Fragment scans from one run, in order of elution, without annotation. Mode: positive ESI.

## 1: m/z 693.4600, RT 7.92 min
|MZ|Abund|
|:---|:---|
|79.9382|0.06|
|179.0364|0.07|
|184.0738|0.12|
|189.0059|0.41|
|203.0229|0.09|
|225.0420|0.12|
|337.1668|1.00|
|418.0805|0.07|
|560.3751|0.09|
|690.9389|0.07|

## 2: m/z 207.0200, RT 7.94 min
|MZ|Abund|
|:---|:---|
|84.9460|0.01|
|102.9563|0.01|
|113.9637|0.01|
|115.9640|1.00|
|116.9723|0.05|
|133.9745|0.27|
|138.9796|0.01|
|142.9750|0.01|
|156.9903|0.03|
|165.9907|0.07|
|184.0015|0.10|

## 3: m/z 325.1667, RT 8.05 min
|MZ|Abund|
|:---|:---|
|92.1208|0.06|
|108.0562|0.06|
|116.0638|0.05|
|116.9720|0.10|
|148.9850|0.05|
|171.1561|0.05|
|174.9899|0.06|
|185.0112|0.06|
|189.0058|0.13|
|203.0213|0.09|
|233.8992|0.48|
|238.8788|0.22|
|243.8837|0.25|
|261.8941|1.00|
|279.9052|0.13|

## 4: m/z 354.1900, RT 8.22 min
|MZ|Abund|
|:---|:---|
|93.0367|0.16|
|95.0160|0.36|
|116.9720|0.42|
|116.9843|0.36|
|117.0728|0.24|
|131.0003|0.37|
|131.0888|0.22|
|143.0002|0.18|
|145.0159|0.31|
|158.9951|0.35|
|167.0369|0.17|
|170.9956|0.19|
|173.0108|0.52|
|174.9902|1.00|
|177.0054|0.40|
|181.0524|0.18|
|185.0111|0.18|
|189.0057|0.90|
|191.0214|0.15|
|203.0214|0.22|
|209.0836|0.19|
|331.1793|0.25|

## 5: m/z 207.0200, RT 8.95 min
|MZ|Abund|
|:---|:---|
|84.9458|0.01|
|113.9637|0.03|
|114.9647|0.01|
|115.9640|1.00|
|116.9724|0.05|
|131.9740|0.01|
|133.9746|0.28|
|138.9799|0.01|
|142.9751|0.01|
|156.9907|0.03|
|165.9908|0.06|
|184.0015|0.11|

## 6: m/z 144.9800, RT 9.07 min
|MZ|Abund|
|:---|:---|
|61.9282|0.01|
|62.9294|0.21|
|80.9394|0.01|
|103.9555|0.11|
|120.9648|0.05|
|121.9661|1.00|
|122.9643|0.01|
|144.9821|0.03|

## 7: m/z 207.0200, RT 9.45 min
|MZ|Abund|
|:---|:---|
|98.0610|0.01|
|113.9640|0.02|
|115.9642|1.00|
|116.9725|0.04|
|133.9747|0.26|
|138.9807|0.02|
|156.9909|0.02|
|165.9909|0.08|
|184.0017|0.10|

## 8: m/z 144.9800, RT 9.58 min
|MZ|Abund|
|:---|:---|
|62.9295|0.18|
|103.9557|0.11|
|120.9649|0.02|
|121.9662|1.00|
|122.9699|0.02|
|144.9818|0.03|

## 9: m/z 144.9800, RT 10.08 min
|MZ|Abund|
|:---|:---|
|62.9295|0.20|
|103.9556|0.13|
|106.8595|0.01|
|121.9661|1.00|
|131.9622|0.01|
|144.9824|0.02|

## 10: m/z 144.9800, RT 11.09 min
|MZ|Abund|
|:---|:---|
|62.9295|0.18|
|103.9556|0.13|
|121.9662|1.00|
|122.9694|0.01|
|144.9819|0.04|

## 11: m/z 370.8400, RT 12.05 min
|MZ|Abund|
|:---|:---|
|139.0531|0.07|
|183.0213|0.08|
|232.2904|0.09|
|232.8898|0.07|
|280.8131|1.00|
|324.8045|0.13|
|347.8201|0.38|
|359.7462|0.08|
|363.2418|0.08|

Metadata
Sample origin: Mus musculus
Instrument: Q Exactive
Preparation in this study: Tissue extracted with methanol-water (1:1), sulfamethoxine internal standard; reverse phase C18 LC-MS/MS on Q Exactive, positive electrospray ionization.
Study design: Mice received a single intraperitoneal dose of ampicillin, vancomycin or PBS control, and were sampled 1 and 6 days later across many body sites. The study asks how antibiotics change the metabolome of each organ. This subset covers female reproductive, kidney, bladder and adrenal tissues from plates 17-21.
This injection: method: C18 reverse phase, positive ESI, Q Exactive; material: uterus; extract: methanol-water (1:1); sex: female
Dataset: ABX 3D Mouse Plates 17-21
Tags: Antibiotics, mouse models
Repository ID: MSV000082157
